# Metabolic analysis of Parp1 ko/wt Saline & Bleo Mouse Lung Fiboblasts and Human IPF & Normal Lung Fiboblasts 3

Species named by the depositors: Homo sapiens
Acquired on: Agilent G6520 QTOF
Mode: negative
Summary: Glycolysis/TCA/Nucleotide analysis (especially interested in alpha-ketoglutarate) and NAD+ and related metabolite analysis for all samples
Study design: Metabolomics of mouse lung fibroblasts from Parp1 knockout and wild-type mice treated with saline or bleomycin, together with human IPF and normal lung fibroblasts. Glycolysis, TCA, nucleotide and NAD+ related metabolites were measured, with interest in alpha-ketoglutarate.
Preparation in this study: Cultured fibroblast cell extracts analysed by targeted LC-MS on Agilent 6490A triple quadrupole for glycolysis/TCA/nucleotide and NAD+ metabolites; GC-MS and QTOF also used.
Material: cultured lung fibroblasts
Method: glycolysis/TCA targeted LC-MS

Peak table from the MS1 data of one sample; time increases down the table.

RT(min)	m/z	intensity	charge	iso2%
11.02	263.054	2.6e3	-	-
11.02	567.002	1.6e3	-	-
11.02	624.958	1.2e3	-	-
11.02	333.959	1.2e3	-	-
11.02	330.967	7.7e2	-	-
11.03	704.192	1.4e3	-	-
11.03	191.009	9.8e2	-	-
11.03	511.039	7.7e2	-	-
11.05	451.085	3.4e3	-	-
11.05	443.254	1.9e3	1	-
11.05	283.082	1.6e3	-	-
11.05	503.840	1.3e3	-	-
11.05	602.225	1.3e3	-	-
11.05	407.277	8.0e2	-	-
11.05	142.016	8.0e2	-	-
11.05	251.036	7.6e2	-	-
11.07	702.193	3.3e3	-	-
11.07	505.837	2.1e3	-	-
11.07	449.875	2.0e3	-	-
11.07	391.918	1.8e3	-	-
11.07	507.832	1.4e3	-	-
11.07	520.266	1.3e3	-	-
11.07	329.092	8.1e2	-	-
11.08	445.880	3.3e3	-	-
11.08	497.288	1.6e3	-	-
11.08	563.794	1.3e3	-	-
11.08	621.752	1.2e3	-	-
11.08	304.094	9.1e2	-	-
11.08	78.959	8.1e2	-	-
11.08	742.872	7.7e2	-	-
11.10	210.931	2.7e3	-	-
11.10	507.837	1.4e3	-	-
11.10	565.792	1.3e3	-	-
11.10	681.711	1.2e3	-	-
11.10	232.118	9.9e2	-	-
11.12	232.924	2.0e3	-	-
11.12	192.959	1.3e3	-	-
11.12	561.797	8.9e2	-	-
11.12	258.923	8.0e2	-	-
11.13	623.750	1.3e3	-	-
11.13	739.667	1.0e3	-	-
11.13	679.710	9.9e2	-	-
11.13	683.707	9.5e2	-	-
11.13	625.744	8.6e2	-	-
11.13	160.841	8.5e2	-	-
11.13	757.980	8.3e2	-	-
11.15	172.957	2.8e3	-	-
11.15	496.266	2.2e3	-	-
11.15	759.147	1.3e3	-	-
11.15	761.146	9.0e2	-	-
11.17	164.038	2.0e3	-	-
11.17	258.920	9.8e2	-	-
11.17	971.501	9.6e2	-	-
11.17	973.495	9.1e2	-	-
11.18	741.664	7.8e2	-	-
11.20	154.945	1.5e3	-	-
11.20	292.889	1.1e3	-	-
11.22	304.945	2.2e3	-	-
11.22	364.909	1.8e3	-	-
11.22	250.040	1.6e3	-	-
11.22	146.866	8.4e2	-	-
11.23	286.931	3.2e3	-	-
11.23	274.794	8.7e2	-	-
11.25	270.973	2.1e3	-	-
11.25	856.979	2.0e3	-	-
11.25	984.000	1.7e3	-	-
11.25	226.967	1.4e3	-	-
11.25	1007.993	1.3e3	-	-
11.25	300.985	9.4e2	-	-
11.25	125.005	8.2e2	-	-
11.25	288.921	8.1e2	-	-
11.25	1006.978	7.6e2	-	-
11.27	324.761	2.2e3	-	-
11.27	130.050	1.8e3	-	-
11.27	199.804	1.3e3	-	-
11.27	258.993	1.3e3	-	-
11.27	884.003	9.5e2	-	-
11.27	144.870	8.7e2	-	-
11.28	208.844	2.3e3	-	-
11.28	293.032	2.2e3	-	-
11.28	154.880	1.6e3	-	-
11.28	566.578	9.8e2	-	-
11.28	144.868	9.4e2	-	-
11.30	562.586	3.2e3	-	-
11.30	384.716	2.8e3	-	-
11.30	558.592	2.6e3	-	-
11.30	792.423	2.0e3	-	-
11.30	195.810	2.0e3	-	-
11.30	1024.036	1.8e3	1	-
11.30	678.502	1.5e3	-	-
11.30	448.666	1.4e3	-	-
11.30	622.539	1.2e3	-	-
11.30	382.719	1.1e3	-	-
11.30	162.837	1.1e3	-	-
11.32	186.045	3.0e3	-	-
11.32	210.842	2.8e3	-	-
11.32	446.669	2.7e3	-	-
11.32	201.039	2.7e3	-	-
11.32	794.420	2.6e3	-	-
11.32	796.416	2.2e3	-	-
